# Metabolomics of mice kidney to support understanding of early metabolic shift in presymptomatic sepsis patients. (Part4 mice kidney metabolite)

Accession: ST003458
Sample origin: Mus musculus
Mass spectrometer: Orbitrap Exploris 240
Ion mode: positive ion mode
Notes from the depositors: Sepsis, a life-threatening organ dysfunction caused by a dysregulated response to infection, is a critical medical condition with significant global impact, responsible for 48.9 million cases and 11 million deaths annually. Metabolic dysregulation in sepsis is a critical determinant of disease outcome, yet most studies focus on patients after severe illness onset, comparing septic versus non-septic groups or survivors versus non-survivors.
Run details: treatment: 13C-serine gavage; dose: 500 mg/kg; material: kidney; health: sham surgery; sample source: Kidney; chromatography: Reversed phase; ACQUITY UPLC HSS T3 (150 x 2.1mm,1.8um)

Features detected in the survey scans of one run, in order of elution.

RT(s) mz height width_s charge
382 627.840 1.1e6 3 -
382 299.700 1.1e6 3 2
382 821.445 9.8e5 3 2
382 726.894 9.1e5 3 2
382 590.334 8.8e5 3 3
382 467.734 8.5e5 3 2
382 627.340 8.3e5 3 1
382 547.965 8.1e5 3 3
382 485.280 7.5e5 3 2
382 441.264 6.0e5 3 -
382 503.325 4.9e5 3 -
382 364.701 4.6e5 3 -
382 561.957 4.1e5 3 3
382 620.375 4.0e5 3 -
382 521.264 3.6e5 3 3
382 836.118 2.8e5 3 -
382 781.392 2.6e5 2 -
382 813.767 2.1e5 5 -
382 631.095 1.9e5 3 -
383 563.851 1.5e6 3 2
383 492.288 1.3e6 3 2
383 691.353 1.1e6 3 -
383 261.127 8.6e5 3 -
383 507.267 8.3e5 3 -
383 570.859 7.4e5 3 2
383 373.245 6.8e5 3 -
383 319.140 6.6e5 3 -
383 287.137 5.6e5 2 -
383 855.219 5.6e5 3 -
383 855.419 5.2e5 3 -
383 855.619 5.0e5 3 -
383 654.786 5.0e5 3 2
383 855.018 4.4e5 3 -
383 855.820 4.0e5 3 -
383 395.227 3.8e5 2 2
383 782.935 3.6e5 3 -
383 424.231 3.4e5 3 -
383 326.169 3.3e5 3 -
383 497.235 2.6e5 3 -
383 634.316 1.3e6 3 3
383 272.186 1.1e6 3 -
383 333.156 1.0e6 3 -
383 366.202 7.1e5 5 -
383 329.150 5.4e5 3 -
383 253.164 4.6e5 3 -
383 262.119 3.8e5 3 -
383 780.062 3.2e5 3 -
383 628.692 2.3e5 3 -
384 393.746 7.5e5 3 -
384 318.203 4.2e5 3 -
384 353.734 3.8e5 3 -
384 513.825 3.7e5 3 -
384 475.989 2.5e5 3 -
384 421.281 2.4e5 5 -
384 295.129 2.3e5 3 -
384 313.187 2.1e5 3 -
384 827.408 1.9e5 5 -
385 276.134 1.3e6 3 -
385 163.075 7.4e5 3 -
385 202.084 6.8e5 3 -
385 121.084 6.6e5 3 -
385 621.289 6.5e5 3 -
385 675.026 5.5e5 3 3
385 627.655 2.4e5 3 -
385 324.190 1.3e6 4 1
385 306.145 1.3e6 3 -
385 497.740 7.7e5 3 -
385 649.341 7.5e5 3 -
385 213.160 7.3e5 5 -
385 429.258 4.4e5 3 -
385 695.191 3.1e5 3 -
385 336.192 2.8e5 4 -
385 731.406 2.3e5 3 -
385 643.271 2.2e5 3 -
385 506.521 2.1e5 3 -
385 466.265 1.8e5 4 -
386 544.789 1.1e6 3 2
386 402.234 7.5e5 3 -
386 805.473 6.6e5 3 2
386 464.287 4.9e5 3 -
386 552.308 4.9e5 3 -
386 407.229 4.6e5 3 -
386 552.559 4.5e5 3 -
386 525.970 3.5e5 3 -
386 672.888 3.1e5 3 -
386 807.064 2.8e5 3 -
386 586.323 2.6e5 3 -
386 430.209 2.6e5 3 -
386 691.863 2.5e5 3 -
386 388.185 2.0e5 6 -
387 701.912 1.8e6 3 2
387 736.075 9.9e5 3 3
387 632.012 9.7e5 3 3
387 105.033 8.6e5 3 -
387 672.010 8.2e5 3 3
387 180.066 7.9e5 3 -
387 638.988 4.5e5 3 -
387 529.335 4.1e5 3 -
387 579.324 4.1e5 2 -
387 712.904 4.1e5 3 -
387 807.467 3.3e5 3 -
387 684.376 3.3e5 5 -
387 791.937 3.2e5 3 -
387 474.260 2.9e5 3 -
387 654.367 2.7e5 3 -
387 524.598 2.4e5 3 -
387 504.510 2.2e5 3 -
387 462.235 2.0e5 4 -
387 272.089 1.8e6 3 -
387 281.150 1.7e6 3 -
387 767.947 1.6e6 3 2
387 564.343 1.5e6 3 3
387 202.180 5.5e5 3 -
387 423.509 5.2e5 3 -
387 198.113 5.0e5 3 -
387 528.292 4.8e5 3 -
387 423.760 4.5e5 3 -
387 515.282 4.2e5 4 -
387 260.130 3.8e5 3 -
387 360.201 3.3e5 3 -
387 694.342 3.1e5 4 -
387 798.079 3.0e5 3 -
387 609.334 3.0e5 3 2
387 602.687 2.9e5 3 -
387 613.331 2.8e5 4 -
387 389.589 2.6e5 5 -
387 724.378 2.4e5 3 -
387 163.977 1.9e5 142 -
388 795.110 8.1e5 3 3
388 583.377 6.8e5 5 2
388 316.223 5.5e5 5 -
388 756.947 5.3e5 3 2
388 334.140 4.5e5 3 -
388 526.302 4.4e5 3 -
388 678.360 3.6e5 3 -
388 599.849 3.5e5 2 -
388 678.111 3.3e5 3 -
388 786.394 2.9e5 3 1
388 664.303 2.7e5 2 -
388 600.824 2.6e5 5 2
388 568.821 2.2e5 4 -
388 421.257 1.9e5 5 -
389 784.752 5.8e5 2 -
389 744.892 5.3e5 3 2
389 806.194 4.1e5 2 -
389 587.345 3.9e5 3 -
389 474.292 3.6e5 3 -
389 359.229 3.4e5 5 -
389 806.396 2.9e5 3 -
389 806.794 2.8e5 3 -
389 588.315 2.7e5 4 -
389 567.625 2.5e5 3 -
389 721.398 2.2e5 4 -
389 626.033 1.9e5 3 -
389 249.127 1.8e6 3 -
389 267.168 1.6e6 3 -
389 450.761 1.6e6 3 2
389 86.096 1.2e6 3 -
389 573.818 1.2e6 3 2
389 117.070 7.2e5 4 -
389 371.228 6.0e5 3 -
389 259.108 5.6e5 3 -
389 649.869 5.6e5 3 2
389 841.423 5.4e5 4 3
389 766.400 3.2e5 3 -
389 496.274 2.0e5 3 -
389 471.246 2.0e5 3 -
390 458.309 1.3e6 3 -
390 625.844 1.1e6 4 2
390 430.244 7.2e5 3 -
390 470.297 5.8e5 3 -
390 308.161 5.8e5 3 -
390 839.004 5.4e5 3 2
390 417.565 5.1e5 3 3
390 752.438 4.4e5 3 2
390 205.084 4.4e5 3 -
390 812.482 4.1e5 3 -
390 566.999 3.5e5 3 -
390 316.128 2.5e5 3 -
391 683.854 1.0e6 3 2
391 492.818 9.0e5 3 -
391 317.147 8.6e5 5 -
391 285.124 7.8e5 3 -
391 822.775 6.8e5 3 3
391 420.757 5.1e5 3 -
391 646.320 5.1e5 3 -
391 373.281 4.1e5 3 -
391 489.310 4.1e5 5 -
391 675.167 3.6e5 3 -
391 104.053 3.5e5 3 -
391 660.025 3.0e5 3 3
391 781.150 2.8e5 3 3
391 727.098 2.4e5 3 -
391 753.400 1.9e5 3 -
391 387.260 1.7e6 5 -
391 260.161 1.5e6 3 -
391 603.000 1.2e6 3 3
391 401.287 9.6e5 3 -
391 72.081 6.1e5 3 -
391 446.260 5.9e5 3 -
